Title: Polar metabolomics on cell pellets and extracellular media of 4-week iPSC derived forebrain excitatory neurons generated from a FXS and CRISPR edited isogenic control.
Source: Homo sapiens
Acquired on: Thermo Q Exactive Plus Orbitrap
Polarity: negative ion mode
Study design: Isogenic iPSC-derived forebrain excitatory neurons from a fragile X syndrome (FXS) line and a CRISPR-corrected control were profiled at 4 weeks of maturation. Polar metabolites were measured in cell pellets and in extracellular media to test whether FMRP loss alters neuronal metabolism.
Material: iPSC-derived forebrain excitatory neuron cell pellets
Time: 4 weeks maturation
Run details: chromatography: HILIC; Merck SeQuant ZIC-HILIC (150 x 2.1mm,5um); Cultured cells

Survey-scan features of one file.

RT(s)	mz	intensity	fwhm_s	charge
298	160.061	1.2e6	17	1
301	89.023	2.3e6	32	-
301	172.957	1.1e6	39	-
310	146.965	1.8e6	10	-
313	106.040	3.4e7	7	1
313	107.035	1.4e7	6	1
313	83.024	7.8e6	7	1
313	145.051	7.5e6	6	1
313	132.056	6.8e6	20	-
313	91.029	5.3e6	17	-
313	131.035	4.6e6	6	1
313	118.040	3.5e6	6	1
313	157.051	3.4e6	6	1
313	130.040	3.3e6	6	-
313	134.035	3.3e6	7	1
313	148.051	3.1e6	9	1
313	92.024	3.0e6	9	1
313	122.035	3.0e6	6	1
313	171.067	2.9e6	9	1
313	136.051	2.7e6	7	1
313	133.051	2.5e6	9	-
313	163.062	2.3e6	7	-
313	121.051	2.3e6	9	1
313	159.067	2.2e6	7	1
313	124.050	2.1e6	9	-
313	107.024	2.0e6	7	-
313	186.078	1.9e6	9	1
313	147.067	1.9e6	6	1
313	175.062	1.8e6	7	1
313	90.008	1.7e6	9	-
313	162.066	1.5e6	7	1
313	110.035	1.5e6	7	-
313	93.008	1.5e6	6	-
313	95.024	1.5e6	9	-
313	189.078	1.4e6	7	1
313	172.062	1.4e6	7	-
313	198.078	1.3e6	9	1
313	149.046	1.3e6	6	-
313	108.019	1.3e6	7	-
313	146.035	1.2e6	6	-
313	173.046	1.2e6	6	-
313	202.073	1.2e6	6	-
313	160.051	1.2e6	6	-
313	187.062	1.2e6	6	-
313	116.024	1.1e6	6	-
313	177.077	1.1e6	9	-
313	138.066	1.1e6	9	-
313	161.046	1.1e6	6	-
313	213.089	1.0e6	6	-
313	125.035	1.0e6	7	-
313	137.035	9.8e5	9	-
313	119.024	9.8e5	6	-
313	117.019	8.8e5	6	-
313	114.018	8.7e5	9	-
313	158.046	8.2e5	6	-
313	164.046	8.0e5	6	-
313	184.062	8.0e5	7	-
313	214.073	7.9e5	6	-
313	210.078	7.9e5	7	-
313	123.019	7.8e5	6	-
313	201.078	7.8e5	9	-
313	94.003	7.8e5	7	-
313	225.089	7.7e5	3	1
313	150.030	7.5e5	6	-
317	128.034	1.1e6	9	-
320	196.072	2.0e7	18	1
326	435.175	1.4e6	16	-
327	81.044	1.5e6	11	-
327	82.040	1.2e6	49	-
328	107.035	1.5e7	9	1
328	132.056	7.5e6	10	1
328	145.051	7.3e6	9	1
328	83.024	5.7e6	14	1
328	131.035	5.0e6	9	1
328	91.029	4.9e6	10	-
328	118.040	3.8e6	7	1
328	130.040	3.8e6	6	1
328	157.051	3.7e6	7	1
328	120.056	3.5e6	9	1
328	134.035	3.3e6	9	1
328	105.045	3.1e6	10	1
328	148.051	3.1e6	10	1
328	171.067	3.1e6	9	1
328	122.035	2.9e6	9	1
328	121.051	2.8e6	9	1
328	133.051	2.8e6	9	1
328	136.051	2.5e6	8	1
328	92.024	2.5e6	10	1
328	186.078	2.3e6	9	1
328	131.090	2.3e6	7	-
328	163.062	2.3e6	9	1
328	159.067	2.2e6	9	1
328	90.008	2.2e6	6	-
328	150.066	2.1e6	10	1
328	147.067	2.0e6	9	1
328	175.062	2.0e6	9	1
328	82.028	2.0e6	49	-
328	123.055	2.0e6	20	1
328	124.050	1.7e6	11	-
328	162.066	1.6e6	10	1
328	189.078	1.5e6	9	1
328	172.062	1.5e6	9	-
328	93.008	1.5e6	7	-
328	187.062	1.5e6	7	-
328	198.078	1.4e6	9	-
328	144.056	1.4e6	9	-
328	146.071	1.3e6	9	-
328	121.040	1.3e6	10	-
328	177.077	1.3e6	9	1
328	202.073	1.3e6	7	-
328	99.019	1.2e6	47	-
328	173.046	1.2e6	7	-
328	146.035	1.2e6	9	-
328	110.035	1.1e6	20	-
328	149.046	1.1e6	9	-
328	95.024	1.1e6	11	-
328	116.024	1.1e6	7	-
328	173.082	1.1e6	9	1
328	161.046	1.1e6	6	-
328	119.024	1.1e6	6	-
328	160.051	1.1e6	9	-
328	210.078	1.0e6	6	-
328	137.035	1.0e6	9	-
328	216.089	1.0e6	7	-
328	108.019	9.8e5	11	-
328	98.023	9.8e5	171	-
328	111.019	9.5e5	16	-
328	214.073	9.4e5	6	-
328	122.975	9.2e5	17	-
328	213.089	9.1e5	9	-
328	201.078	8.9e5	6	-
328	190.073	8.9e5	7	-
328	138.066	8.9e5	13	-
328	184.062	8.8e5	9	-
328	108.055	8.7e5	14	-
328	158.046	8.7e5	7	-
328	183.067	8.5e5	7	-
328	185.083	8.1e5	6	-
328	89.013	8.0e5	6	-
328	125.035	7.9e5	14	-
328	150.030	7.9e5	7	-
328	117.020	7.8e5	6	-
328	200.094	7.7e5	9	-
328	196.063	7.7e5	9	-
328	225.089	7.5e5	4	1
328	164.046	7.5e5	7	-
328	152.046	7.4e5	9	-
328	174.066	7.4e5	6	-
328	156.056	7.3e5	6	-
330	237.091	1.1e8	18	1
330	434.172	8.0e6	17	-
331	128.034	5.3e6	16	-
331	94.979	4.2e6	41	-
331	475.191	4.9e6	18	1
334	130.086	4.4e7	16	1
338	497.173	2.0e6	27	1
338	654.197	7.6e5	13	1
340	83.024	4.8e6	24	-
340	91.029	3.7e6	32	-
340	92.024	2.1e6	56	-
340	130.040	2.0e6	7	-
340	93.008	8.7e5	9	-
342	148.043	1.9e6	13	-
342	411.057	1.8e6	10	1
344	203.082	7.2e6	16	1
348	146.045	6.3e6	16	1
351	416.098	5.6e6	21	1
357	106.040	1.1e7	4	-
366	94.979	5.1e6	37	-
371	151.025	1.9e6	14	1
371	129.018	1.8e6	22	1
371	191.019	1.5e6	14	-
371	166.053	1.1e6	148	-
376	106.040	1.4e7	7	-
376	83.024	2.9e6	30	-
376	91.029	2.4e6	26	-
376	81.044	1.2e6	99	-
381	106.040	1.5e7	11	-
383	116.071	3.2e7	16	1
383	172.957	1.8e6	72	-
389	94.979	7.3e6	20	-
393	220.101	9.4e5	83	-
396	76.969	1.1e6	110	-
397	114.055	8.7e7	14	1
397	94.979	7.4e6	10	-
397	142.998	8.1e5	16	-
400	132.056	4.0e6	17	-
400	91.029	2.3e6	42	-
400	136.051	1.3e6	10	-
400	147.067	1.0e6	19	-
400	186.086	8.0e5	13	-
401	180.066	7.7e6	13	1
401	202.048	7.9e5	16	-
402	383.123	7.5e5	10	1
404	82.028	1.2e6	37	-
419	106.040	1.0e7	12	-
420	132.056	2.4e6	26	-
420	136.051	1.0e6	20	-
427	270.946	7.4e5	9	1
429	80.915	8.7e5	13	-
432	226.996	9.1e6	12	1
432	92.927	1.4e6	6	-
432	99.007	9.2e5	39	-
432	197.807	7.4e5	25	-
433	135.029	3.9e6	9	1
433	245.043	7.7e5	13	1
434	208.934	3.2e6	12	-
434	89.023	1.7e6	46	-
434	94.924	1.3e6	7	-
434	210.931	1.3e6	12	-
437	98.966	2.0e6	9	-
439	130.888	4.0e6	12	1
439	128.891	3.5e6	12	1
439	232.925	1.1e6	10	-
439	363.023	8.9e5	10	1
440	96.968	5.4e6	13	-
440	92.927	2.5e6	9	-
440	89.023	1.6e6	6	-
440	286.912	1.2e6	12	-
440	207.068	1.1e6	12	1
440	284.049	2.1e6	10	-
442	285.046	8.2e6	10	1
443	217.048	4.3e7	13	1
443	117.018	7.2e5	17	-
445	181.071	1.3e7	17	1
445	132.056	2.3e6	19	-
445	290.088	1.1e6	6	1
446	83.024	2.3e6	6	-
446	91.029	1.4e6	22	-
446	371.137	1.7e6	12	1
449	128.034	1.6e6	23	-
456	308.099	7.6e5	11	1
456	300.130	4.4e6	10	1
459	74.023	5.9e6	6	1
459	292.017	1.3e6	10	-
460	259.091	5.2e6	11	1
460	139.983	4.8e6	9	1
460	292.068	1.4e6	14	1
461	298.115	1.5e6	13	1
462	118.050	8.8e7	13	1
462	195.050	1.1e7	10	1
462	94.979	6.9e6	44	-
462	173.008	1.7e6	21	1
462	310.078	1.7e6	14	1
462	88.039	1.3e6	6	-
462	72.008	1.2e6	13	-
462	165.040	9.4e5	11	-
463	142.998	2.2e6	21	-
463	245.095	7.3e5	7	1
465	271.103	1.9e6	7	1
466	106.040	1.0e7	6	-
466	145.051	2.3e6	21	-
466	136.051	1.1e6	19	1
469	130.050	4.2e6	13	1
470	130.061	4.0e6	13	1
470	283.114	2.1e6	11	1
470	197.021	1.6e6	14	1
471	256.096	2.2e6	13	-
472	88.039	1.2e7	13	1
472	171.006	8.1e6	14	1
472	318.096	4.2e6	12	1
472	387.165	2.7e6	10	1
475	112.050	4.4e6	20	1
476	106.040	1.1e7	21	-
476	107.035	4.8e6	30	-
476	132.056	2.5e6	31	-
476	83.024	2.5e6	29	-
476	91.029	1.8e6	40	-
476	131.035	1.4e6	29	-
476	120.056	1.1e6	30	-
476	118.040	1.1e6	30	-
476	90.008	7.9e5	29	-
479	154.061	5.7e6	30	-
479	202.072	7.5e5	17	1
480	313.113	8.2e5	17	-
480	193.035	7.6e5	13	-
482	175.024	6.8e6	10	1
483	108.011	1.0e6	13	-
485	145.061	3.2e7	17	1
485	124.006	1.4e7	11	1
485	127.050	2.4e6	17	1
485	121.040	8.9e5	34	1
486	540.055	9.6e5	15	-
486	662.103	9.0e5	14	1
487	113.034	7.2e5	22	-
489	466.124	5.1e6	11	1
490	450.129	2.2e6	11	1
492	487.179	6.8e6	10	1
493	131.045	3.2e6	19	-
493	341.109	9.9e6	13	1
495	473.163	3.1e6	9	1
496	161.045	7.0e6	16	1
496	377.086	7.8e5	13	1
496	496.179	1.2e6	11	1
498	404.105	1.3e6	13	1
498	101.023	7.3e5	148	-
500	188.056	9.5e6	14	1
502	89.023	1.8e6	13	-
502	83.024	1.7e6	6	-
502	488.163	2.6e6	7	1
503	74.023	3.2e6	6	-
503	131.035	1.2e6	11	-
503	130.050	1.1e6	6	-
503	122.035	9.3e5	17	-
503	157.051	9.3e5	11	-
503	171.067	8.5e5	11	-
503	136.051	8.4e5	17	-
505	134.035	1.0e6	14	-
505	105.045	8.5e5	20	-
506	306.077	7.6e6	11	1
506	315.081	2.3e6	9	1
508	102.055	1.1e7	14	1
508	112.039	9.1e5	7	-
509	146.045	9.7e7	14	1
509	107.035	4.5e6	11	-
509	145.051	2.0e6	11	1
509	89.023	1.7e6	7	-
509	115.002	9.2e5	6	-
509	133.051	8.8e5	11	-
509	304.115	8.3e5	12	1
509	174.032	8.1e5	7	-
509	81.044	7.5e5	31	-
510	131.035	1.2e6	7	-
510	101.023	7.4e5	8	-
512	128.034	1.9e7	17	1
512	74.023	1.0e7	10	1
512	104.034	8.3e6	14	1
512	94.979	7.5e6	33	-
512	78.958	1.7e6	6	-
512	156.029	1.4e6	8	1
513	174.040	1.7e8	16	1
513	130.050	1.0e7	16	1
513	115.002	1.3e6	4	-
513	112.039	1.2e6	8	1
515	214.048	8.9e6	14	1
516	88.039	6.5e6	7	-
516	114.018	2.8e6	18	1
516	89.023	1.7e6	6	1
517	106.040	6.8e6	7	-
517	182.058	4.5e6	16	1
517	107.035	3.3e6	9	1
517	78.958	2.4e6	6	-
517	145.051	1.5e6	7	-
518	244.059	2.7e6	13	-
519	96.968	5.3e6	13	-
519	115.002	1.9e6	6	1
520	78.958	2.2e6	4	-
522	160.061	5.4e6	13	1
523	132.029	6.2e7	16	1
523	88.039	8.1e6	7	1
523	130.086	2.0e6	153	-
523	142.050	1.9e6	14	1
526	287.050	1.4e6	10	1
527	88.039	6.2e6	6	-
529	106.040	7.5e6	10	1
529	83.024	1.9e6	14	-
529	131.035	1.1e6	7	1
529	121.051	8.5e5	7	-
529	92.024	7.9e5	10	-
529	130.040	7.6e5	7	-
529	136.051	7.3e5	10	-
536	426.023	7.3e5	12	1
537	210.028	4.9e6	12	1
537	78.958	3.2e6	10	-
537	117.018	1.6e6	13	1
539	147.029	5.6e6	17	1
539	606.075	1.5e6	9	1
540	129.018	2.7e6	22	1
542	112.050	3.2e6	19	1
542	191.019	2.9e6	25	1
542	87.007	1.9e6	25	1
542	209.030	7.6e5	19	-
545	160.024	8.2e5	13	1
546	145.051	1.2e6	16	1
548	94.979	5.1e6	6	-
551	83.024	8.4e5	7	-
552	101.023	1.4e6	29	-
552	145.013	1.3e6	13	1
557	281.031	9.3e5	7	1
558	140.011	9.7e6	13	1
558	193.035	5.1e6	12	1
558	83.024	9.2e5	6	-
559	237.989	9.6e5	8	1
561	96.968	8.9e6	4	-
561	78.958	7.1e6	6	-
565	333.060	7.5e5	16	-
566	107.035	4.4e6	6	-
566	83.024	1.9e6	7	1
566	134.016	1.1e6	6	-
566	92.024	8.5e5	6	-
568	78.958	1.2e7	16	-
568	107.035	2.2e6	4	-
569	96.968	3.1e7	12	-
569	292.924	2.1e6	17	-
569	414.846	1.0e6	13	-
571	133.013	3.0e7	13	-
571	176.935	1.0e7	16	-
571	115.002	3.3e6	13	1
571	83.024	1.4e6	6	-
571	158.924	7.6e5	16	-
